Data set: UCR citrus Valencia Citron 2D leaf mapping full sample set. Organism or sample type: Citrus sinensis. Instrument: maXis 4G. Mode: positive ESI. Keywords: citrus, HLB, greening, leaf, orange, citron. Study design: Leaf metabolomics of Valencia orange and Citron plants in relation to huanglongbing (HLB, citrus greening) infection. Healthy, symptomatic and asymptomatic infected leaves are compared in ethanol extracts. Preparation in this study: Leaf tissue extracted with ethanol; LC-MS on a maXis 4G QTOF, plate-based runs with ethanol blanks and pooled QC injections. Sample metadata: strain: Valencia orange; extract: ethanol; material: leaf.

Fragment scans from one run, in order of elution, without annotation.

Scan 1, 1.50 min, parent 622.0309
strong (>30%): 622.028
medium (5-30%): 540.014 393.973 177.056 331.952 247.935 475.990
weak (<5%): 290.927 309.943 353.956 584.178 287.957 536.531 183.949 315.052 356.975 232.896 244.925 290.010 147.037 371.938 475.901 270.930 413.993 292.924 455.973 225.935 393.935 243.934 249.986 269.941 285.959 480.147 210.919 246.923 354.938

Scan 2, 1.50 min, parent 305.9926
strong (>30%): 174.969 267.007 263.999
medium (5-30%): 147.061 254.991 189.951 126.975 194.979 218.937 192.982 253.879 137.010 163.053 282.973 145.952 191.974 213.975 222.993 178.871 283.980 184.095 264.987 132.957 117.084 264.914

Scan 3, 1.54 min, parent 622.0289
strong (>30%): 622.030
medium (5-30%): 540.009 477.976 158.968 385.885
weak (<5%): 177.057 205.987 558.003 619.270 264.927 268.988 146.062 181.099 449.369 463.061 130.026 227.930 268.924 167.021 204.969 290.927 245.915 246.925 336.962 227.988 353.034 448.871 577.246 438.079 351.973 354.952 585.008 287.948 455.985 468.150 212.914

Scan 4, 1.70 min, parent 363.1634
strong (>30%): 363.163
medium (5-30%): 218.084 344.242 201.007 151.042 259.118 319.224 347.270 149.099 346.246 253.000 127.054 255.117 153.093 177.063 296.115 335.175

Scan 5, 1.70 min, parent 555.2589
strong (>30%): 555.262
medium (5-30%): 553.308 177.055 393.212 309.813 552.962 245.181 552.187 393.160 95.011 187.070 383.150 232.906 264.007 489.964 553.210 142.089 190.076 438.991 483.001 545.911 434.007 373.242 372.220 503.173 324.014
weak (<5%): 373.083 233.032 379.937 464.024

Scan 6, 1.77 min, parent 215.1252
strong (>30%): 215.127
medium (5-30%): 155.974 157.052 90.951 197.123 109.102 198.184 191.010 142.984 131.929 172.953
weak (<5%): 197.193

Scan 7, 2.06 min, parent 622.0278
strong (>30%): 622.026
medium (5-30%): 540.001 245.942 558.002 265.940 373.968
weak (<5%): 455.984 182.967 229.983 405.093 237.940 206.947 261.951 393.970 453.097 274.943 117.061 118.001 186.962 227.956 165.018 462.027 169.134 245.970 250.908 287.948 289.822 336.949 541.024 207.062 412.029 170.967 206.051 247.927 394.954 403.030

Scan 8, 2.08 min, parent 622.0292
strong (>30%): 622.027
medium (5-30%): 540.006 289.944 245.943
weak (<5%): 204.971 299.076 287.950 447.485 351.995 448.324 478.017 575.089 220.805 457.982 177.031 247.998 270.971 382.985 392.164 392.941 212.916 232.936 335.025 335.177 316.937 351.961 393.984 394.980 399.208 581.243 607.153 185.953 264.063 293.018 280.010 310.936

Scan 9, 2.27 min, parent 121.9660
strong (>30%): 121.967
medium (5-30%): 79.056 107.959 103.054 110.009 89.938 112.967
weak (<5%): 111.973

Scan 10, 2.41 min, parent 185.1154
strong (>30%): 185.117
medium (5-30%): 160.977 162.030 142.963 163.938 170.055 109.063 144.961 145.934 162.962 95.089 128.966
weak (<5%): 145.009 181.981 143.916 158.011 159.977 125.131 125.960 148.961 161.967 116.972 128.950 179.954 162.009 181.033

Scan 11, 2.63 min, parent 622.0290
strong (>30%): 622.028
medium (5-30%): 540.004 247.931 558.012 413.976 317.056
weak (<5%): 245.921 395.975 477.991 132.991 243.937 290.930 341.244 153.132 146.051 208.965 324.077 127.073 204.970 225.937 248.919 349.962 522.114 269.944 271.944 152.980 393.966 404.981 187.951 205.992 334.947 351.371 385.123 227.991 260.023 291.950

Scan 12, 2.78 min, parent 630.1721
strong (>30%): 303.088 630.172 476.113
medium (5-30%): 449.146 153.021 304.093 331.100 465.132 85.029 359.048 377.056 395.068 341.034 503.088 611.192 378.055 129.053 275.023 419.077 345.100 195.023 431.133 207.063 413.127
weak (<5%): 261.045 475.110 379.069 466.144 177.059 331.070 205.042 210.017 407.096 232.976 263.057 305.090
